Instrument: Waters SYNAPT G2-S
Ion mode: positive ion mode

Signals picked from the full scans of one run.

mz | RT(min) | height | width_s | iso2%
443.350 | 0.38 | 3.2e3 | 9 | -
409.345 | 0.38 | 3.2e3 | 10 | -
758.556 | 0.38 | 3.1e3 | 10 | -
668.618 | 0.38 | 3.0e3 | 14 | -
338.341 | 0.40 | 2.4e5 | 9 | 4
341.305 | 0.40 | 4.8e4 | 9 | -
227.200 | 0.40 | 2.9e4 | 9 | -
245.078 | 0.40 | 2.6e4 | 7 | -
437.193 | 0.40 | 2.5e4 | 8 | 39
321.315 | 0.40 | 2.2e4 | 9 | -
313.273 | 0.40 | 2.1e4 | 9 | -
163.039 | 0.40 | 1.6e4 | 5 | -
188.648 | 0.40 | 1.3e4 | 5 | -
381.297 | 0.40 | 1.2e4 | 7 | -
625.464 | 0.40 | 1.2e4 | 9 | -
310.310 | 0.40 | 1.0e4 | 9 | -
305.157 | 0.40 | 9.4e3 | 7 | -
250.178 | 0.40 | 7.7e3 | 10 | -
349.183 | 0.40 | 7.5e3 | 9 | -
437.236 | 0.40 | 7.3e3 | 6 | -
393.209 | 0.40 | 6.6e3 | 9 | -
429.372 | 0.40 | 6.4e3 | 9 | -
635.382 | 0.40 | 6.2e3 | 9 | -
261.131 | 0.40 | 6.1e3 | 8 | -
525.288 | 0.40 | 6.0e3 | 4 | -
481.261 | 0.40 | 5.9e3 | 5 | -
729.490 | 0.40 | 5.6e3 | 5 | -
531.349 | 0.40 | 5.6e3 | 7 | -
569.312 | 0.40 | 5.5e3 | 9 | -
332.192 | 0.40 | 5.4e3 | 9 | -
380.224 | 0.40 | 5.1e3 | 7 | -
339.198 | 0.40 | 5.1e3 | 5 | -
487.323 | 0.40 | 5.0e3 | 10 | -
595.918 | 0.40 | 4.9e3 | 5 | -
175.148 | 0.40 | 4.7e3 | 10 | -
312.326 | 0.40 | 4.6e3 | 9 | -
617.931 | 0.40 | 4.6e3 | 10 | -
773.516 | 0.40 | 4.4e3 | 5 | -
613.339 | 0.40 | 4.3e3 | 9 | -
647.938 | 0.40 | 4.3e3 | 4 | -
662.458 | 0.40 | 4.2e3 | 5 | -
268.263 | 0.40 | 4.2e3 | 8 | -
636.382 | 0.40 | 4.1e3 | 4 | -
699.409 | 0.40 | 4.0e3 | 5 | -
573.905 | 0.40 | 3.6e3 | 5 | -
665.393 | 0.40 | 3.6e3 | 7 | -
643.350 | 0.40 | 3.6e3 | 9 | -
265.164 | 0.40 | 3.5e3 | 8 | -
599.323 | 0.40 | 3.5e3 | 8 | -
413.376 | 0.40 | 3.4e3 | 10 | -
95.086 | 0.40 | 3.4e3 | 10 | -
97.969 | 0.40 | 3.3e3 | 10 | -
431.351 | 0.40 | 2.9e3 | 8 | -
309.278 | 0.41 | 1.8e4 | 14 | -
299.294 | 0.41 | 1.4e4 | 6 | -
271.263 | 0.41 | 1.3e4 | 6 | -
669.490 | 0.41 | 1.1e4 | 9 | -
713.516 | 0.41 | 8.9e3 | 6 | -
427.356 | 0.41 | 8.9e3 | 9 | -
701.407 | 0.41 | 8.8e3 | 14 | -
351.130 | 0.41 | 7.0e3 | 9 | -
757.542 | 0.41 | 6.8e3 | 5 | -
550.627 | 0.41 | 6.1e3 | 14 | -
639.944 | 0.41 | 4.9e3 | 5 | -
801.567 | 0.41 | 4.6e3 | 5 | -
357.146 | 0.41 | 4.0e3 | 12 | -
551.892 | 0.41 | 3.8e3 | 5 | -
449.155 | 0.41 | 3.5e3 | 10 | -
683.971 | 0.41 | 3.5e3 | 4 | -
845.595 | 0.41 | 3.3e3 | 4 | -
441.296 | 0.41 | 3.1e3 | 8 | -
663.452 | 0.43 | 3.6e4 | 12 | 19
392.156 | 0.43 | 1.8e4 | 11 | -
406.172 | 0.43 | 1.7e4 | 13 | -
395.366 | 0.43 | 1.1e4 | 10 | -
685.434 | 0.43 | 1.1e4 | 12 | -
607.390 | 0.43 | 9.0e3 | 12 | -
581.437 | 0.43 | 6.8e3 | 9 | -
378.140 | 0.43 | 6.7e3 | 9 | -
408.129 | 0.43 | 5.9e3 | 11 | -
422.145 | 0.43 | 5.4e3 | 11 | -
369.350 | 0.43 | 4.4e3 | 8 | -
551.325 | 0.43 | 4.4e3 | 7 | -
495.265 | 0.43 | 4.1e3 | 5 | -
397.382 | 0.45 | 3.5e4 | 13 | 6
365.145 | 0.45 | 5.7e3 | 11 | -
436.161 | 0.45 | 3.2e3 | 9 | -
379.161 | 0.45 | 3.0e3 | 12 | -
420.187 | 0.47 | 7.8e3 | 15 | -
424.181 | 0.47 | 2.0e3 | 8 | -
647.456 | 0.48 | 2.9e3 | 15 | -
615.500 | 0.48 | 2.3e3 | 16 | -
407.131 | 0.48 | 2.0e3 | 8 | -
385.177 | 0.48 | 1.8e3 | 14 | -
439.148 | 0.48 | 1.6e3 | 7 | -
387.136 | 0.48 | 1.5e3 | 8 | -
114.103 | 0.54 | 4.5e3 | 14 | -
98.962 | 0.54 | 1.9e3 | 14 | -
156.132 | 0.54 | 1.5e3 | 13 | -
552.505 | 0.54 | 1.3e3 | 14 | -
